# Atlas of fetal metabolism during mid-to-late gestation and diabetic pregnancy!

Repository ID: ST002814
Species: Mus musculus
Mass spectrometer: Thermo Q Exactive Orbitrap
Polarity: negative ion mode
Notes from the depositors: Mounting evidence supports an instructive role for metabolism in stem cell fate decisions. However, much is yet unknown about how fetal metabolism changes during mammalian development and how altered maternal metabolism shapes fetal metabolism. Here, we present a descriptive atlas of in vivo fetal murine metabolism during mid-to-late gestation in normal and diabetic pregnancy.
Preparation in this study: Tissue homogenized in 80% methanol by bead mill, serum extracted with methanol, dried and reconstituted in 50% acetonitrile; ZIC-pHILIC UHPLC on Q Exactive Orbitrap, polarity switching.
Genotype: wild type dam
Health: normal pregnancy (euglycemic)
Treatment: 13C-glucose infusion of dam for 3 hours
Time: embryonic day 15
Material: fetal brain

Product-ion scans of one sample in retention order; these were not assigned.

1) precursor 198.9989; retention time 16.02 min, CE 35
mz,intensity
58.9925,198
68.9943,237
128.9955,999
146.9861,129
154.9587,97

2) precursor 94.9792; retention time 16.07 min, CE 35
mz,intensity
76.9686,999
94.9791,598

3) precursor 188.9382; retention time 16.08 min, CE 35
mz,intensity
56.9944,583
59.9839,81
94.1145,32
102.0544,39
114.9637,155
148.9605,98
174.8576,34
188.9382,999

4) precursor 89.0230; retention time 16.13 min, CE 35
mz,intensity
59.0127,21
73.0101,51
74.9893,24
89.0230,999

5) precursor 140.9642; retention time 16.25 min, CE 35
mz,intensity
56.9944,25
74.9923,999
75.9931,44
117.0393,30
122.9660,24
140.9642,33

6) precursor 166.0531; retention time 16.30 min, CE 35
mz,intensity
60.9917,16
68.9943,106
79.9559,351
80.9637,29
122.9661,49
140.9768,30
166.0530,999

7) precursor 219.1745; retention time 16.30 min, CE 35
mz,intensity
219.0842,12
219.1401,12
219.1746,999
219.2186,13
219.2523,9

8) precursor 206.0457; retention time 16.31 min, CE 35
mz,intensity
52.9913,22
56.9945,48
74.9924,151
79.9560,55
108.8912,23
140.9644,47
166.0531,999
169.0651,27
188.9389,83

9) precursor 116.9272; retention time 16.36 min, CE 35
mz,intensity
60.9917,225
72.9683,92
73.0280,112
74.9922,37
99.9243,169
116.9271,999

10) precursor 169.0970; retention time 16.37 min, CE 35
mz,intensity
75.0246,65
94.9917,78
125.0960,119
169.0970,999

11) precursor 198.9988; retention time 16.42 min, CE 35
mz,intensity
58.9925,229
68.9943,257
78.9573,23
128.9954,999
146.9859,148
154.9585,99
180.9565,24

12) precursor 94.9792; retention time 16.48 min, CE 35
mz,intensity
76.9685,999
94.9792,586

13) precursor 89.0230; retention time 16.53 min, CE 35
mz,intensity
59.0123,25
67.0932,24
71.0124,35
73.0100,52
89.0229,999

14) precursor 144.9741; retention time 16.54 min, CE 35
mz,intensity
56.9944,999
60.9917,160
75.0201,35
83.0487,110
100.9841,185
101.0593,116
108.0359,40
143.1552,48

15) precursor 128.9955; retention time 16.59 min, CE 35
mz,intensity
54.9612,26
58.9924,713
68.9943,607
72.8759,27
85.0280,111
122.9997,23
128.9955,999

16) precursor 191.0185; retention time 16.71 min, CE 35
mz,intensity
85.0282,187
87.0074,999
90.9699,103
111.0074,874
129.0175,95
164.9385,109
168.9602,87

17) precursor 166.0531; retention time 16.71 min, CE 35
mz,intensity
60.9917,23
68.9943,109
79.9559,342
80.9637,29
122.0314,10
122.9661,63
140.9767,35
166.0530,999

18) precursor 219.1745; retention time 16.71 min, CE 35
mz,intensity
219.0766,7
219.0989,6
219.1313,8
219.1745,999
219.2195,6
219.2588,13

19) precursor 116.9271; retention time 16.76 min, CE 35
mz,intensity
59.0124,11
60.9917,167
72.9683,73
73.0281,93
74.9923,33
99.0074,13
99.9243,153
100.9242,10
116.9272,999

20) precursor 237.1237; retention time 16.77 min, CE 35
mz,intensity
61.9868,68
78.9579,22
166.0529,164
177.1477,20
193.1334,155
193.1743,23
218.9107,34
237.1238,999

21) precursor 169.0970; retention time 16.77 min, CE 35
mz,intensity
71.0125,134
81.9519,91
82.9357,63
142.1223,90
169.0969,999

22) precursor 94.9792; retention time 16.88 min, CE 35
mz,intensity
76.9686,999
94.9792,602

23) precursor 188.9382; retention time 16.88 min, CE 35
mz,intensity
56.9944,629
59.9838,86
62.0122,29
63.9687,27
63.9784,26
74.8839,31
76.0834,28
99.0417,49
102.0477,28
114.9633,91
120.0751,34
148.9612,90
188.9381,999

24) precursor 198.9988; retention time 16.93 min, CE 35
mz,intensity
58.9924,225
68.9943,251
78.9575,29
128.9954,999
146.9861,144
154.9583,94
180.9554,23

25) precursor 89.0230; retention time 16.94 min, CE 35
mz,intensity
73.0100,35
89.0229,999

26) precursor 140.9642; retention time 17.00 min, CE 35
mz,intensity
56.9943,47
60.9916,31
74.9924,999
75.9930,68
106.9197,23
122.9654,23
140.9650,31

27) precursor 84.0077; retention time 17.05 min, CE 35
mz,intensity
66.7359,999
73.5177,926
73.5437,969
80.3640,910

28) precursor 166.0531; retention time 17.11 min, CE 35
mz,intensity
60.9916,26
68.9943,108
79.9559,362
80.9637,30
122.0313,9
122.9661,73
140.9766,47
166.0530,999

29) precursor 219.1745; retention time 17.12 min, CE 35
mz,intensity
219.0936,12
219.1295,11
219.1746,999
219.2094,14
219.2311,6
219.2682,9

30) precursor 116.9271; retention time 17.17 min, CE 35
mz,intensity
59.8998,6
60.9917,176
70.0786,8
71.0492,6
72.9683,65
73.0282,86
74.9924,20
91.9587,8
92.9105,7
99.0070,10
99.9243,165
104.1417,7
116.9271,999

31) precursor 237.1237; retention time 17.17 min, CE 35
mz,intensity
51.9343,18
61.9869,44
65.9772,17
66.0425,20
71.0206,20
78.9573,20
95.0779,21
104.8955,20
166.0535,127
193.1332,158
200.8975,27
203.0030,27
209.8896,22
237.1237,999

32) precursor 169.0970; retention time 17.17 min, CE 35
mz,intensity
51.0385,50
51.0409,50
94.9918,90
107.9470,71
125.0960,68
142.1218,86
167.0619,52
169.0968,999

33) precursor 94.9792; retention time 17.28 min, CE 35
mz,intensity
76.9685,999
94.9792,625

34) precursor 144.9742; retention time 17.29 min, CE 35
mz,intensity
56.9944,999
60.9918,148
61.9869,25
83.0486,59
99.0412,50
100.9841,121
101.0592,101
114.9384,29
124.9595,34

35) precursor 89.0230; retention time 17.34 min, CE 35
mz,intensity
59.0123,23
60.9918,19
71.0124,47
73.0099,40
89.0230,999

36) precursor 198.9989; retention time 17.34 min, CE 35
mz,intensity
58.9924,223
68.9943,310
128.9954,999
129.0324,22
130.9912,21
146.9863,158
154.9587,99

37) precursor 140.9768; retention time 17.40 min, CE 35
mz,intensity
56.9945,87
60.9918,31
74.9924,999
75.9933,61

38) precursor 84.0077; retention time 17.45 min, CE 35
mz,intensity
51.0121,955
52.9770,999
62.4465,937
65.0547,994
65.2107,913

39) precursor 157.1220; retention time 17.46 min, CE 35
mz,intensity
74.9926,34
90.9699,999
113.0599,33
133.0172,36
134.9716,42
157.1221,527

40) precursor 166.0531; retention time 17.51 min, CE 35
mz,intensity
56.9942,10
60.9917,39
68.9943,141
79.9558,348
80.9636,29
122.0320,7
122.9661,125
140.9766,79
166.0530,999

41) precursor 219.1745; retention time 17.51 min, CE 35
mz,intensity
219.0752,6
219.0979,8
219.1310,9
219.1390,5
219.1746,999
219.2197,6
219.2641,12

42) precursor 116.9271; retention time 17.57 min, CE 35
mz,intensity
59.0518,18
60.9917,573
67.9404,19
71.0122,24
72.9684,169
73.0281,215
74.9922,57
99.9243,202
116.9271,999

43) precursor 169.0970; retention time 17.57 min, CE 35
mz,intensity
57.0341,57
71.0125,93
77.9488,59
78.9575,59
88.0616,65
103.0436,49
113.9627,56
125.0958,80
169.0968,999

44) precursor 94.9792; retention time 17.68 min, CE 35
mz,intensity
76.9686,999
94.9792,586

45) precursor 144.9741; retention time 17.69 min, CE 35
mz,intensity
56.9944,999
60.9917,127
83.0489,37
99.0412,63
100.9842,173
101.0593,38

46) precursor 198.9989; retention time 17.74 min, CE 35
mz,intensity
58.9924,210
68.9943,254
78.9575,20
128.9548,23
128.9954,999
146.9864,142
154.9586,66

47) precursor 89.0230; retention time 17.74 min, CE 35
mz,intensity
59.0124,31
73.0103,32
87.0074,40
89.0230,999

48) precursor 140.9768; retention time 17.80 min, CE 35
mz,intensity
56.9944,161
60.9917,76
74.9924,999
75.9931,78
96.9869,30
117.0389,30
122.9661,76
140.9763,39

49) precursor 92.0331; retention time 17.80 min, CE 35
mz,intensity
54.4315,75
59.8536,69
74.3167,79
75.9891,92
92.0330,999

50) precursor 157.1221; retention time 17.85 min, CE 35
mz,intensity
90.9699,999
94.9790,25
104.9856,28
113.0593,69
133.0173,24
134.9724,28
157.1221,679

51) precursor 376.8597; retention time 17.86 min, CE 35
mz,intensity
55.9658,226
60.9919,723
166.0534,382
358.8483,336
376.8604,999

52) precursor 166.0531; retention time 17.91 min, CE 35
mz,intensity
56.9943,19
59.9837,8
60.9917,90
68.9943,147
79.9558,355
80.9637,28
96.9869,7
114.9640,9
122.9661,261
140.9767,154
166.0529,999

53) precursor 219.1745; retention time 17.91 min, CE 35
mz,intensity
219.0940,11
219.1745,999
219.2463,6
219.2677,11

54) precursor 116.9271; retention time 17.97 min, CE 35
mz,intensity
59.0122,13
60.9917,448
72.9683,171
73.0281,185
74.9924,45
99.9242,157
100.1281,15
116.9271,999

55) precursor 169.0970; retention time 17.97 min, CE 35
mz,intensity
62.9710,70
71.0125,77
169.0972,999

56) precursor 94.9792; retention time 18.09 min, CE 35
mz,intensity
76.9686,999
94.9792,608

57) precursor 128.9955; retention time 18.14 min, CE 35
mz,intensity
58.9925,818
68.9943,759
85.0280,61
128.9955,999

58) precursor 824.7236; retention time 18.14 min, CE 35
mz,intensity
71.0378,233
85.8676,231
153.9317,245
174.8324,281
191.9595,237
304.2154,245
506.8327,532
612.7977,999
656.0496,277
718.7648,397

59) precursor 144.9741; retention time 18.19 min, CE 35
mz,intensity
56.9944,999
60.9917,132
99.0413,42
100.9841,193

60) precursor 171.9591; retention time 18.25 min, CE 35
mz,intensity
65.9945,168
92.9740,57
128.0789,54
154.9460,999
154.9585,571

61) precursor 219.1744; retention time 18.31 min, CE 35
mz,intensity
219.0933,12
219.1745,999
219.2101,10
219.2684,9

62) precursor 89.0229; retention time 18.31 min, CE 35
mz,intensity
54.9908,26
71.0125,51
85.0541,26
87.0068,32
89.0229,999

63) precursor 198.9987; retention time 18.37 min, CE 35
mz,intensity
58.9924,219
68.9943,280
128.9954,999
146.9861,143
